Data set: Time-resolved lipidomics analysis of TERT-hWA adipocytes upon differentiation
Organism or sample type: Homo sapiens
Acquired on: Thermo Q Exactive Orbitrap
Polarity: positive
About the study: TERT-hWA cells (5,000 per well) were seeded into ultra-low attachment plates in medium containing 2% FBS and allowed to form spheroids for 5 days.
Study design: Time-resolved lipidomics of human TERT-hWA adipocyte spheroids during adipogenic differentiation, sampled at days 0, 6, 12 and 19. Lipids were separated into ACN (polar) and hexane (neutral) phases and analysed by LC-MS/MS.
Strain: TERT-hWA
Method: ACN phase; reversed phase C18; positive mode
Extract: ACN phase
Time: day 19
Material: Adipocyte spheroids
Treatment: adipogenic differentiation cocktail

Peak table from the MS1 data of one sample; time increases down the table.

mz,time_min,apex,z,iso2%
367.210,27.36,6.4e4,-,-
628.194,27.36,5.9e4,-,-
353.194,27.36,5.6e4,-,-
563.823,27.36,4.8e4,-,-
585.450,27.41,7.0e4,-,-
391.258,27.41,6.3e4,-,-
257.211,27.41,5.9e4,-,-
409.918,27.41,5.7e4,-,-
253.121,27.41,5.0e4,-,-
292.176,27.41,4.8e4,-,-
459.303,27.45,1.8e5,-,-
422.290,27.45,9.5e4,-,-
557.446,27.45,8.4e4,-,-
272.259,27.45,7.0e4,-,-
672.526,27.45,6.1e4,-,-
307.152,27.45,6.0e4,-,-
281.211,27.45,5.6e4,-,-
307.190,27.45,5.1e4,-,-
388.859,27.50,7.6e4,-,-
362.227,27.50,6.7e4,-,-
267.269,27.50,5.5e4,-,-
263.082,27.50,5.1e4,-,-
299.185,27.50,5.1e4,-,-
688.522,27.50,4.4e4,-,-
400.234,27.54,9.9e4,-,-
320.872,27.54,9.2e4,-,-
357.919,27.54,7.9e4,-,-
330.264,27.54,6.2e4,-,-
594.603,27.54,6.0e4,-,-
300.217,27.54,5.9e4,-,-
265.180,27.59,1.1e5,-,-
407.280,27.59,8.1e4,-,-
389.347,27.59,7.5e4,-,-
334.295,27.59,5.9e4,-,-
301.989,27.59,5.5e4,-,-
290.277,27.59,5.2e4,-,-
315.253,27.63,1.6e5,-,-
274.165,27.63,1.5e5,-,-
281.248,27.63,1.2e5,-,-
295.227,27.63,1.0e5,-,-
420.260,27.63,7.2e4,-,-
311.295,27.63,5.3e4,-,-
264.910,27.67,7.6e4,-,-
563.371,27.67,6.7e4,-,-
300.181,27.67,6.5e4,-,-
551.515,27.67,4.5e4,-,-
260.194,27.72,9.3e4,-,-
761.222,27.72,6.4e4,-,-
520.438,27.72,4.5e4,-,-
411.173,27.76,1.3e5,-,-
497.425,27.76,9.0e4,-,-
276.879,27.76,8.7e4,-,-
463.132,27.76,7.3e4,-,-
329.231,27.76,4.7e4,-,-
289.932,27.80,1.3e5,-,-
352.306,27.80,1.2e5,-,-
453.399,27.80,1.0e5,-,-
341.094,27.80,7.2e4,-,-
355.173,27.80,6.9e4,-,-
290.953,27.80,6.3e4,-,-
339.178,27.80,6.2e4,-,-
327.382,27.80,5.9e4,-,-
402.358,27.80,5.9e4,-,-
328.249,27.80,5.7e4,-,-
297.206,27.80,5.6e4,-,-
276.262,27.80,5.5e4,-,-
371.102,27.80,5.3e4,-,-
592.821,27.80,5.1e4,-,-
278.160,27.80,4.7e4,-,-
285.965,27.85,1.2e5,-,-
306.191,27.85,8.6e4,-,-
353.230,27.85,6.3e4,-,-
303.290,27.89,8.9e4,-,-
279.121,27.89,6.5e4,-,-
378.321,27.94,5.2e4,-,-
293.196,27.98,9.4e4,-,-
283.190,27.98,8.4e4,-,-
348.202,27.98,7.1e4,-,-
377.269,27.98,6.9e4,-,-
400.885,27.98,6.9e4,-,-
387.136,27.98,6.0e4,-,-
353.194,27.98,5.7e4,-,-
360.202,27.98,4.9e4,-,-
493.409,28.03,1.7e5,-,-
356.279,28.03,1.5e5,-,-
527.436,28.03,1.4e5,-,-
326.269,28.03,1.0e5,-,-
613.184,28.03,6.9e4,-,-
316.212,28.03,6.2e4,-,-
562.367,28.07,1.7e5,-,-
380.280,28.07,1.3e5,-,-
750.559,28.07,7.8e4,-,-
292.176,28.07,6.3e4,-,-
286.165,28.07,5.1e4,-,-
297.169,28.11,9.0e4,-,-
400.828,28.11,8.8e4,-,-
278.132,28.11,8.6e4,-,-
646.460,28.11,6.0e4,-,-
389.112,28.11,5.7e4,-,-
307.304,28.11,4.9e4,-,-
336.202,28.16,1.2e5,-,-
379.253,28.16,7.6e4,-,-
601.472,28.16,6.1e4,-,-
833.243,28.16,5.2e4,-,-
306.264,28.16,4.9e4,-,-
334.186,28.20,1.5e5,-,-
277.142,28.20,1.2e5,-,-
283.176,28.20,7.2e4,-,-
297.279,28.20,7.2e4,-,-
261.131,28.20,6.0e4,-,-
332.840,28.20,5.9e4,-,-
536.804,28.20,5.5e4,-,-
291.157,28.20,5.5e4,-,-
688.522,28.20,5.0e4,-,-
329.211,28.20,5.0e4,-,-
381.341,28.25,6.5e4,-,-
441.211,28.25,6.3e4,-,-
327.382,28.25,5.7e4,-,-
273.139,28.25,5.5e4,-,-
460.306,28.25,5.4e4,-,-
465.378,28.29,7.8e4,-,-
427.847,28.29,7.8e4,-,-
400.298,28.29,7.6e4,-,-
298.246,28.29,6.6e4,-,-
284.331,28.29,5.5e4,-,-
281.211,28.29,5.1e4,-,-
363.930,28.29,4.9e4,-,-
586.453,28.29,4.8e4,-,-
389.269,28.29,4.6e4,-,-
279.232,28.33,1.5e5,-,-
262.165,28.33,1.2e5,-,-
351.330,28.33,8.8e4,-,-
301.164,28.33,7.2e4,-,-
353.230,28.33,5.5e4,-,-
368.292,28.38,8.5e4,-,-
626.213,28.38,6.8e4,-,-
339.179,28.38,6.1e4,-,-
429.320,28.38,5.7e4,-,-
405.264,28.38,4.9e4,-,-
329.231,28.38,4.7e4,-,-
362.228,28.42,7.3e4,-,-
309.284,28.42,7.2e4,-,-
336.238,28.42,5.8e4,-,-
483.410,28.47,1.7e5,-,-
284.267,28.47,1.1e5,-,-
416.374,28.47,6.3e4,-,-
367.210,28.47,6.3e4,-,-
256.163,28.47,5.1e4,-,-
269.248,28.51,1.8e5,-,-
628.194,28.51,5.3e4,-,-
364.234,28.55,8.2e4,-,-
315.150,28.55,8.1e4,-,-
702.537,28.55,6.5e4,-,-
322.296,28.55,6.0e4,-,-
344.105,28.60,1.2e5,-,-
399.250,28.60,7.4e4,-,-
276.217,28.60,6.3e4,-,-
305.172,28.60,5.5e4,-,-
483.866,28.60,5.4e4,-,-
330.191,28.60,5.2e4,-,-
366.264,28.64,1.2e5,-,-
295.190,28.64,7.2e4,-,-
304.212,28.64,5.9e4,-,-
374.218,28.64,5.8e4,-,-
284.331,28.64,5.4e4,-,-
314.196,28.69,1.5e5,-,-
555.177,28.69,5.9e4,-,-
363.311,28.69,5.7e4,-,-
329.195,28.69,4.9e4,-,-
495.835,28.73,6.9e4,-,-
538.146,28.73,6.8e4,-,-
524.396,28.73,6.1e4,-,-
477.334,28.73,5.6e4,-,-
408.332,28.73,4.6e4,-,-
374.327,28.77,6.7e4,-,-
311.295,28.77,6.1e4,-,-
493.895,28.77,5.9e4,-,-
289.178,28.82,5.8e4,-,-
479.394,28.86,1.1e5,-,-
323.182,28.86,6.6e4,-,-
268.199,28.86,6.2e4,-,-
672.527,28.86,5.6e4,-,-
402.358,28.86,5.5e4,-,-
278.269,28.91,7.5e4,-,-
276.145,28.91,7.1e4,-,-
332.840,28.91,4.9e4,-,-
301.988,28.95,7.1e4,-,-
279.194,28.95,6.8e4,-,-
405.264,28.95,5.7e4,-,-
267.269,28.95,5.4e4,-,-
253.180,28.99,1.6e5,-,-
386.152,28.99,1.3e5,-,-
251.201,28.99,1.3e5,-,-
304.176,28.99,1.2e5,-,-
311.185,28.99,9.2e4,-,-
290.277,28.99,5.4e4,-,-
364.175,28.99,5.3e4,-,-
287.148,28.99,4.9e4,-,-
428.199,29.04,1.4e5,-,-
256.264,29.04,1.3e5,-,-
332.006,29.04,1.1e5,-,-
462.147,29.04,9.5e4,-,-
601.472,29.04,8.1e4,-,-
276.181,29.04,7.8e4,-,-
332.897,29.04,6.7e4,-,-
560.424,29.04,4.9e4,-,-
414.313,29.08,1.5e5,-,-
300.202,29.08,1.4e5,-,-
392.229,29.08,6.9e4,-,-
470.813,29.08,6.8e4,-,-
310.201,29.08,6.2e4,-,-
344.035,29.08,6.1e4,-,-
288.181,29.13,1.2e5,-,-
258.170,29.17,7.3e4,-,-
478.927,29.17,6.2e4,-,-
288.217,29.17,5.7e4,-,-
307.152,29.17,5.7e4,-,-
441.211,29.17,5.5e4,-,-
257.211,29.17,5.0e4,-,-
319.285,29.21,7.7e4,-,-
273.139,29.21,6.0e4,-,-
256.162,29.21,5.1e4,-,-
563.822,29.21,4.9e4,-,-
281.165,29.26,1.4e5,-,-
372.066,29.26,5.5e4,-,-
346.032,29.26,5.0e4,-,-
370.129,29.30,1.6e5,-,-
450.358,29.30,1.5e5,-,-
252.998,29.30,1.5e5,-,-
352.248,29.30,1.3e5,-,-
480.159,29.30,7.4e4,-,-
321.206,29.30,7.1e4,-,-
292.176,29.30,4.9e4,-,-
256.176,29.35,9.0e4,-,-
425.907,29.35,7.0e4,-,-
709.826,29.35,5.4e4,-,-
269.075,29.39,4.9e4,-,-
320.207,29.44,1.0e5,-,-
553.199,29.44,8.0e4,-,-
538.800,29.44,5.8e4,-,-
305.245,29.44,5.3e4,-,-
541.451,29.48,7.3e4,-,-
261.131,29.48,6.2e4,-,-
536.804,29.48,5.6e4,-,-
380.229,29.53,7.4e4,-,-
290.196,29.53,6.5e4,-,-
628.194,29.53,5.4e4,-,-
388.860,29.53,5.3e4,-,-
476.419,29.57,6.0e4,-,-
260.186,29.61,1.6e5,-,-
468.873,29.61,5.5e4,-,-
398.888,29.66,1.7e5,-,-
257.175,29.66,6.6e4,-,-
410.940,29.66,6.0e4,-,-
311.295,29.66,5.6e4,-,-
389.112,29.66,5.2e4,-,-
290.277,29.66,5.1e4,-,-
372.066,29.66,4.6e4,-,-
329.158,29.70,1.7e5,-,-
269.175,29.70,1.2e5,-,-
291.157,29.70,5.7e4,-,-
672.526,29.70,5.6e4,-,-
334.332,29.70,5.3e4,-,-
288.225,29.75,9.0e4,-,-
493.894,29.75,5.3e4,-,-
395.357,29.79,1.4e5,-,-
332.840,29.79,5.3e4,-,-
600.469,29.84,1.7e5,-,-
295.116,29.84,1.2e5,-,-
299.258,29.84,8.5e4,-,-
285.169,29.84,7.4e4,-,-
369.888,29.88,1.6e5,-,-
300.217,29.88,5.5e4,-,-
268.199,29.92,5.7e4,-,-
524.396,29.92,5.6e4,-,-
536.804,29.92,5.4e4,-,-
267.269,29.92,5.3e4,-,-
585.477,29.92,5.3e4,-,-
251.164,29.97,1.1e5,-,-
277.178,29.97,7.3e4,-,-
257.211,29.97,4.9e4,-,-
329.211,29.97,4.6e4,-,-
285.206,29.97,4.6e4,-,-
313.162,30.01,1.6e5,-,-
353.230,30.01,6.0e4,-,-
305.246,30.01,5.4e4,-,-
329.195,30.01,4.6e4,-,-
297.131,30.06,1.2e5,-,-
477.906,30.06,5.9e4,-,-
371.885,30.10,5.0e4,-,-
273.139,30.10,4.8e4,-,-
252.189,30.15,1.0e5,-,-
377.327,30.15,8.4e4,-,-
371.101,30.15,5.6e4,-,-
560.522,30.15,5.5e4,-,-
310.200,30.19,6.2e4,-,-
301.988,30.19,6.1e4,-,-
493.895,30.19,5.6e4,-,-
477.333,30.19,4.6e4,-,-
272.259,30.23,5.3e4,-,-
309.228,30.28,1.2e5,-,-
271.227,30.28,6.1e4,-,-
405.264,30.28,4.7e4,-,-
357.204,30.28,4.6e4,-,-
349.237,30.32,7.4e4,-,-
320.872,30.32,5.5e4,-,-
563.822,30.37,5.5e4,-,-
322.296,30.37,5.3e4,-,-
255.232,30.41,1.8e5,-,-
323.147,30.41,1.2e5,-,-
316.212,30.41,5.5e4,-,-
369.298,30.41,5.5e4,-,-
601.472,30.41,5.0e4,-,-
269.075,30.41,4.9e4,-,-
362.217,30.45,1.2e5,-,-
439.872,30.45,5.9e4,-,-
381.341,30.45,5.8e4,-,-
307.152,30.45,5.6e4,-,-
585.476,30.45,4.8e4,-,-
308.941,30.50,1.3e5,-,-
341.195,30.50,8.2e4,-,-
832.242,30.50,7.1e4,-,-
305.172,30.50,5.8e4,-,-
323.182,30.50,4.8e4,-,-
317.136,30.54,9.2e4,-,-
399.200,30.54,7.7e4,-,-
272.222,30.54,6.7e4,-,-
253.142,30.59,1.3e5,-,-
332.999,30.59,1.2e5,-,-
628.500,30.59,1.0e5,-,-
276.217,30.59,7.5e4,-,-
290.953,30.59,5.3e4,-,-
329.211,30.59,5.3e4,-,-
362.227,30.63,6.1e4,-,-
339.142,30.67,1.4e5,-,-
293.210,30.67,7.9e4,-,-
332.897,30.67,5.4e4,-,-
468.873,30.67,5.0e4,-,-
341.158,30.72,1.6e5,-,-
285.131,30.72,1.6e5,-,-
331.224,30.72,1.0e5,-,-
761.222,30.72,6.9e4,-,-
305.246,30.72,6.8e4,-,-
762.821,30.72,5.5e4,-,-
659.514,30.72,5.2e4,-,-
646.460,30.72,5.1e4,-,-
305.253,30.76,1.3e5,-,-
320.244,30.76,9.2e4,-,-
455.314,30.76,7.6e4,-,-
355.173,30.76,6.6e4,-,-
300.181,30.76,6.4e4,-,-
402.358,30.76,5.2e4,-,-
372.066,30.76,5.1e4,-,-
283.116,30.80,1.1e5,-,-
513.420,30.80,9.2e4,-,-
383.169,30.80,9.1e4,-,-
555.466,30.80,6.9e4,-,-
498.401,30.80,6.6e4,-,-
330.264,30.80,6.4e4,-,-
906.826,30.80,6.0e4,-,-
561.882,30.80,5.7e4,-,-
269.075,30.80,5.3e4,-,-
385.184,30.85,1.2e5,-,-
330.170,30.85,8.3e4,-,-
327.382,30.85,6.1e4,-,-
272.259,30.85,5.7e4,-,-
439.231,30.85,5.0e4,-,-
359.859,30.85,4.7e4,-,-
303.985,30.89,7.0e4,-,-
408.333,30.89,5.0e4,-,-
299.147,30.94,1.6e5,-,-
316.175,30.94,1.0e5,-,-
283.226,30.94,8.4e4,-,-
752.792,30.94,6.3e4,-,-
374.327,30.94,6.2e4,-,-
538.146,30.98,7.3e4,-,-
416.374,30.98,6.2e4,-,-
288.217,30.98,5.9e4,-,-
268.199,30.98,5.4e4,-,-
291.157,30.98,5.1e4,-,-
264.910,30.98,4.8e4,-,-
255.121,31.02,8.6e4,-,-
289.178,31.02,6.2e4,-,-
287.148,31.02,5.5e4,-,-
290.953,31.02,5.1e4,-,-
274.189,31.07,8.3e4,-,-
362.228,31.07,6.4e4,-,-
588.553,31.07,6.4e4,-,-
336.238,31.07,5.4e4,-,-
284.332,31.07,5.3e4,-,-
325.163,31.11,1.2e5,-,-
363.311,31.11,5.6e4,-,-
688.522,31.11,4.6e4,-,-
255.196,31.16,1.2e5,-,-
372.066,31.16,4.6e4,-,-
310.200,31.20,5.1e4,-,-
584.474,31.25,1.6e5,-,-
567.322,31.25,1.5e5,-,-
394.301,31.25,1.1e5,-,-
337.163,31.25,8.4e4,-,-
